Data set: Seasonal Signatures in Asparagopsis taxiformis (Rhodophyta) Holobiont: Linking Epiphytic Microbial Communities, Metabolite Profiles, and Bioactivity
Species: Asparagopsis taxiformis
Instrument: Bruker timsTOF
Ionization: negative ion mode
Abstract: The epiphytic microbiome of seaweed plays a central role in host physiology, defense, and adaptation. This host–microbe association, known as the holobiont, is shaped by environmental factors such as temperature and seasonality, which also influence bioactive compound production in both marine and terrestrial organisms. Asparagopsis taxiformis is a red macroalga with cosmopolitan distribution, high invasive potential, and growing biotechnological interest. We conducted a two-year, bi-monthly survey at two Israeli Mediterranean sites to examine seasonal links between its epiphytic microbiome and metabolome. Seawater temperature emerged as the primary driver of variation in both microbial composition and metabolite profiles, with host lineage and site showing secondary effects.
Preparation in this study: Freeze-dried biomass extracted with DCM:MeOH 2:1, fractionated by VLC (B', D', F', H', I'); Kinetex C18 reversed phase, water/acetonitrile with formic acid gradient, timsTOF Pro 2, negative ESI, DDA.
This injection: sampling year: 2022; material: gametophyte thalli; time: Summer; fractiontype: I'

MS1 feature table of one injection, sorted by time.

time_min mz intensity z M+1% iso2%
6.24 252.752 2.1e3 - - -
6.26 134.973 1.2e3 - - -
6.28 220.147 2.3e3 - - -
6.28 328.169 2.3e3 - - -
6.33 456.835 1.9e3 - - -
6.33 284.867 1.5e3 - - -
6.34 184.968 1.7e3 - - -
6.38 315.254 2.0e3 - - -
6.41 376.907 1.7e3 - - -
6.41 118.927 1.6e3 - - -
6.43 347.886 1.7e3 - - -
6.45 134.895 1.4e3 - - -
6.45 134.973 1.3e3 - - -
6.50 118.952 1.5e3 - - -
6.55 387.254 1.8e3 - - -
6.55 271.228 1.6e3 - - -
6.60 403.176 1.6e3 - - -
6.65 119.050 2.3e3 - - -
6.65 447.167 2.2e3 - - -
6.65 423.140 2.1e3 - - -
6.65 469.149 2.1e3 - - -
6.65 172.843 1.6e3 - - -
6.65 468.090 1.4e3 - - -
6.67 429.156 1.9e3 - - -
6.69 465.092 1.9e3 - - -
6.71 467.090 1.7e3 - - -
6.74 601.270 1.5e3 - - -
6.74 546.825 1.3e3 - - -
6.76 553.270 2.1e3 - - -
6.78 178.903 1.8e3 - - -
6.78 134.973 1.2e3 - - -
6.83 561.254 2.4e3 - - -
6.83 539.272 1.5e3 - - -
6.85 392.856 1.1e3 - - -
6.87 138.911 1.9e3 - - -
6.89 506.832 2.3e3 - - -
6.89 144.965 1.6e3 - - -
6.91 394.852 1.9e3 - - -
6.93 457.125 2.4e3 - - -
6.93 351.161 2.4e3 - - -
6.93 236.106 1.2e3 - - -
6.93 195.906 1.1e3 - - -
6.97 318.218 1.4e3 - - -
6.97 718.316 1.2e3 - - -
6.99 456.834 1.3e3 - - -
7.01 352.863 1.6e3 - - -
7.03 118.927 1.5e3 - - -
7.09 745.206 2.5e3 - - -
7.09 297.244 2.5e3 - - -
7.09 635.226 1.7e3 - - -
7.18 602.311 1.9e3 - - -
7.18 449.161 1.4e3 - - -
7.26 295.228 2.4e3 - - -
7.28 319.232 2.1e3 - - -
7.30 394.850 1.2e3 - - -
7.32 178.903 1.4e3 - - -
7.33 321.175 2.4e3 - - -
7.33 299.259 2.1e3 - - -
7.33 383.244 1.9e3 - - -
7.33 286.891 1.6e3 - - -
7.35 506.832 1.4e3 - - -
7.37 180.926 1.3e3 - - -
7.37 469.282 1.2e3 - - -
7.38 485.283 2.1e3 - - -
7.38 352.863 1.8e3 - - -
7.38 441.301 1.6e3 - - -
7.42 379.193 2.3e3 - - -
7.46 457.236 2.0e3 - - -
7.46 578.346 1.6e3 - - -
7.48 588.332 1.5e3 - - -
7.51 449.327 2.3e3 - - -
7.55 367.163 1.2e3 - - -
7.60 144.965 1.4e3 - - -
7.60 118.952 1.2e3 - - -
7.63 246.898 2.2e3 - - -
7.63 236.106 1.4e3 - - -
7.65 313.239 1.7e3 - - -
7.71 409.236 2.2e3 - - -
7.71 466.295 2.2e3 - - -
7.71 604.362 1.9e3 - - -
7.71 371.316 1.7e3 - - -
7.75 240.079 1.3e3 - - -
7.80 357.254 2.5e3 - - -
7.80 310.879 1.2e3 - - -
7.86 144.976 1.4e3 - - -
7.91 388.155 2.0e3 - - -
7.95 180.926 1.5e3 - - -
7.95 144.965 1.3e3 - - -
8.04 383.175 1.4e3 - - -
8.08 134.973 1.9e3 - - -
8.11 527.300 2.0e3 - - -
8.11 367.163 1.9e3 - - -
8.11 513.305 1.7e3 - - -
8.16 118.927 1.4e3 - - -
8.18 138.910 1.4e3 - - -
8.30 511.329 1.7e3 - - -
8.30 174.841 1.3e3 - - -
8.32 345.283 1.8e3 - - -
8.37 489.269 1.9e3 - - -
8.37 433.332 1.8e3 - - -
